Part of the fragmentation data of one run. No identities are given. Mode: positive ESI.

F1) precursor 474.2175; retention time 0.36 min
m=163.0608 i=1058
m=145.0483 i=1509
m=133.1052 i=720
m=132.1018 i=10000
m=132.0781 i=329
m=127.0378 i=529
m=86.0966 i=4434

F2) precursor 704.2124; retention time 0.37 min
m=366.1089 i=629
m=365.1051 i=10000
m=362.0966 i=3191
m=353.0908 i=418
m=325.1131 i=524
m=163.0596 i=1251
m=145.0490 i=313

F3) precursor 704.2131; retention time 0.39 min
m=366.1085 i=605
m=365.1050 i=10000
m=362.0961 i=3103
m=353.0909 i=493
m=325.1118 i=505
m=163.0595 i=1154
m=145.0494 i=403

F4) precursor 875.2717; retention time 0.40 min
m=533.6550 i=466
m=533.1537 i=1193
m=363.0971 i=778
m=362.0960 i=10000
m=353.0901 i=329

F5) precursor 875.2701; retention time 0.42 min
m=533.6553 i=501
m=533.1539 i=1096
m=363.0974 i=469
m=362.0964 i=10000
m=353.0906 i=421

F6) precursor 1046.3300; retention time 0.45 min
m=534.1629 i=580
m=533.6548 i=1500
m=533.1539 i=4333
m=366.1334 i=303
m=365.1049 i=1957
m=363.0962 i=1107
m=362.0960 i=10000
m=343.1208 i=453
m=325.1109 i=666
m=163.0587 i=402

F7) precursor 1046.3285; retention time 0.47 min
m=534.1576 i=669
m=533.6549 i=1536
m=533.1534 i=4165
m=365.1068 i=1349
m=363.0999 i=858
m=362.0970 i=10000
m=343.1218 i=460
m=325.1144 i=830
m=163.0590 i=623

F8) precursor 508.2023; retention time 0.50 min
m=365.1043 i=1310
m=167.0902 i=642
m=166.0852 i=7432
m=163.0605 i=775
m=149.0577 i=444
m=121.0844 i=497
m=120.0802 i=10000
m=103.0555 i=359

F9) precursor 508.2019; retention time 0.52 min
m=365.1064 i=1647
m=331.1971 i=309
m=279.0427 i=963
m=261.0303 i=1157
m=204.9852 i=351
m=204.0886 i=363
m=192.0317 i=345
m=167.0862 i=1011
m=166.0857 i=9658
m=149.0647 i=553
m=145.0474 i=520
m=121.0838 i=1243
m=120.0805 i=10000
m=107.0490 i=339

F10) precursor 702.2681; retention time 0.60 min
m=365.1048 i=2053
m=363.1014 i=672
m=362.0977 i=10000
m=353.0915 i=1740
m=344.0847 i=463
m=343.1234 i=589
m=325.1114 i=1350
m=281.0704 i=838
m=272.0672 i=717
m=263.0630 i=410
m=164.0616 i=515
m=163.0605 i=3994
m=145.0492 i=1642
m=127.0375 i=401

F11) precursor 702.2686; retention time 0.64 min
m=365.1060 i=3733
m=363.1074 i=878
m=362.0958 i=10000
m=360.1512 i=534
m=353.0923 i=2290
m=325.1140 i=2617
m=321.0482 i=631
m=281.0740 i=1656
m=277.0018 i=543
m=272.0684 i=1054
m=200.0426 i=563
m=191.0394 i=645
m=163.0579 i=3574
m=145.0469 i=753

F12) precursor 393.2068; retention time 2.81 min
m=393.2101 i=10000
m=391.2565 i=874
m=312.9548 i=684
m=310.9971 i=888
m=289.9096 i=719
m=271.9424 i=768
m=268.9916 i=676
m=265.0036 i=825
m=247.1106 i=817
m=223.0393 i=641
m=212.1080 i=656
m=191.9026 i=670
m=187.9700 i=747
m=167.0239 i=1022

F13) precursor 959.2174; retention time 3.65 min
m=940.7065 i=801
m=863.1539 i=801
m=859.3969 i=763
m=858.8962 i=1251
m=830.6398 i=1213
m=821.0755 i=807
m=622.0488 i=938
m=287.1833 i=3328
m=286.1765 i=10000
m=212.1447 i=1470
m=211.1419 i=3652
m=189.1219 i=819
m=183.1844 i=763
m=183.1502 i=2603

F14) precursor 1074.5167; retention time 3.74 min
m=946.4301 i=1755
m=939.7587 i=1995
m=930.6841 i=607
m=895.9045 i=794
m=890.7638 i=852
m=645.2898 i=626
m=577.2712 i=600
m=385.2351 i=1078
m=286.1757 i=10000
m=219.0904 i=652
m=190.1273 i=704
m=189.1257 i=652
m=183.1529 i=729
m=86.1008 i=852

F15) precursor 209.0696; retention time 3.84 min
m=209.0704 i=10000
m=192.1031 i=434
m=191.0585 i=3286
m=173.0516 i=1282
m=155.0402 i=824
m=150.9370 i=424
m=131.9344 i=629
m=131.0036 i=434
m=129.9534 i=414
m=105.0526 i=473

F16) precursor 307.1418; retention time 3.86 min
m=259.8765 i=583
m=245.1069 i=1120
m=227.0750 i=962
m=218.0239 i=973
m=210.0785 i=947
m=209.0686 i=10000
m=191.0602 i=2612
m=173.0543 i=1052
m=167.0229 i=736
m=156.0750 i=2708
m=156.0094 i=1041
m=155.0363 i=2991
m=149.0123 i=2393
m=108.0429 i=957

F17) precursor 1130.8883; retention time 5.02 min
m=453.2416 i=2367
m=440.2481 i=2109
m=436.2507 i=3594
m=388.1636 i=2200
m=366.1404 i=3625
m=327.1690 i=3010
m=323.1709 i=3223
m=260.1039 i=2255
m=226.1533 i=3269
m=226.1187 i=10000
m=211.1410 i=6704
m=197.1315 i=1925
m=183.1480 i=4851
m=138.0537 i=2289

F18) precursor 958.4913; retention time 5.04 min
m=436.2499 i=2056
m=410.2414 i=1926
m=367.2303 i=1866
m=354.1809 i=2450
m=323.1721 i=3684
m=318.1413 i=1906
m=257.1246 i=2094
m=227.1203 i=2520
m=226.1543 i=2205
m=226.1170 i=10000
m=211.1441 i=5366
m=198.1235 i=3228
m=183.1473 i=5615
m=136.0735 i=2191

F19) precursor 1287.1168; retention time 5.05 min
m=1059.6251 i=2356
m=640.3668 i=2827
m=624.3676 i=4663
m=598.2963 i=2290
m=511.2852 i=3042
m=437.2597 i=2417
m=436.2575 i=6333
m=410.2395 i=3083
m=408.2594 i=3496
m=327.1644 i=3020
m=323.1696 i=2316
m=226.1178 i=10000
m=211.1436 i=5811
m=183.1481 i=5474

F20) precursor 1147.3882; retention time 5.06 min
m=1059.6199 i=1964
m=624.3698 i=2465
m=511.2853 i=2397
m=437.2621 i=2126
m=436.2549 i=4807
m=410.2448 i=2668
m=340.1592 i=2058
m=323.1704 i=3843
m=227.1223 i=2461
m=226.1182 i=10000
m=211.1440 i=5923
m=198.1205 i=2217
m=183.1503 i=6016
m=115.0848 i=1757

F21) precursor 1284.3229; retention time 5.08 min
m=1059.6279 i=1998
m=697.3647 i=1624
m=640.3780 i=1871
m=624.3722 i=1926
m=598.3052 i=1616
m=511.2882 i=2583
m=440.2524 i=1697
m=437.2567 i=1681
m=436.2550 i=4348
m=323.1731 i=1974
m=226.1568 i=1667
m=226.1172 i=10000
m=211.1435 i=3242
m=183.1493 i=3240

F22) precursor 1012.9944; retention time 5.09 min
m=511.2848 i=1732
m=436.2482 i=2106
m=339.2021 i=1592
m=327.1678 i=1655
m=323.1719 i=2288
m=282.1826 i=1409
m=245.1257 i=1847
m=227.1223 i=2072
m=226.1182 i=10000
m=217.1365 i=1244
m=211.1437 i=2649
m=198.1246 i=2190
m=183.1492 i=1689
m=115.0852 i=1863

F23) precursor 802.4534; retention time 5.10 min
m=640.3641 i=2031
m=511.2876 i=1814
m=507.2291 i=2002
m=436.2539 i=2142
m=327.1716 i=1655
m=323.1707 i=2421
m=227.1197 i=2218
m=226.1541 i=2078
m=226.1172 i=10000
m=211.1444 i=4932
m=205.1181 i=1613
m=198.1240 i=2201
m=183.1477 i=4260
m=110.0739 i=1718

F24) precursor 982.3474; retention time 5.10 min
m=945.9287 i=1949
m=697.3641 i=1838
m=624.3657 i=4707
m=598.3124 i=1882
m=507.2245 i=2568
m=436.2614 i=1987
m=325.1888 i=1960
m=228.1337 i=1700
m=226.1571 i=2209
m=226.1188 i=10000
m=211.1411 i=3428
m=183.1477 i=4812
m=169.0958 i=1849
m=101.0694 i=1888

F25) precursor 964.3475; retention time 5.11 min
m=436.2498 i=1896
m=410.2400 i=2083
m=354.1770 i=2913
m=339.2001 i=1665
m=327.1620 i=1632
m=282.1817 i=1615
m=245.1281 i=1836
m=227.1140 i=1661
m=226.1550 i=1938
m=226.1179 i=10000
m=211.1435 i=3867
m=197.1277 i=1638
m=183.1488 i=4434
m=115.0874 i=1786

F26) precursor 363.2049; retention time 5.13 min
m=255.1109 i=915
m=238.1043 i=657
m=237.1001 i=10000
m=219.0901 i=2220
m=201.0788 i=1313
m=183.0682 i=801

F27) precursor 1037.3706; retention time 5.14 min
m=436.2545 i=4548
m=410.2392 i=1851
m=340.1631 i=1990
m=327.1654 i=2251
m=268.1624 i=2546
m=261.1215 i=1748
m=227.1212 i=2637
m=226.1185 i=10000
m=217.1361 i=2108
m=211.1417 i=4556
m=198.1237 i=2571
m=183.1484 i=4253
m=136.0746 i=2112
m=115.0851 i=2296

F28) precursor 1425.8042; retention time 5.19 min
m=1190.6667 i=2030
m=1060.6191 i=2141
m=666.3652 i=1932
m=624.3685 i=3228
m=598.3028 i=3228
m=511.2855 i=5083
m=470.2395 i=2401
m=436.2520 i=6616
m=356.1857 i=1880
m=327.1650 i=3677
m=323.1690 i=3845
m=257.1220 i=2479
m=226.1180 i=10000
m=183.1498 i=3579

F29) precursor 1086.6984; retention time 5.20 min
m=624.3695 i=3318
m=511.2879 i=2700
m=453.2447 i=2379
m=436.2546 i=4307
m=399.2244 i=3696
m=381.2153 i=3740
m=354.1758 i=2502
m=323.1712 i=3008
m=286.1396 i=4116
m=268.1295 i=5669
m=226.1519 i=2739
m=226.1188 i=10000
m=211.1436 i=5786
m=183.1484 i=3877

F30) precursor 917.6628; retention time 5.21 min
m=697.3645 i=1709
m=640.8757 i=2065
m=640.3827 i=1982
m=624.3694 i=2158
m=436.2552 i=2117
m=354.1768 i=2482
m=323.1704 i=2974
m=245.1292 i=1667
m=226.1189 i=10000
m=217.1349 i=2106
m=211.1440 i=5000
m=198.1215 i=1680
m=183.1485 i=4768
m=169.1308 i=1919

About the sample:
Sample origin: Homo sapiens
Instrument: maXis
Sample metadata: extract: methanol-water (4:1); material: breast milk; method: positive ESI, C18 RP-UPLC, maXis Impact, 10 uL injection; clinical group: healthy
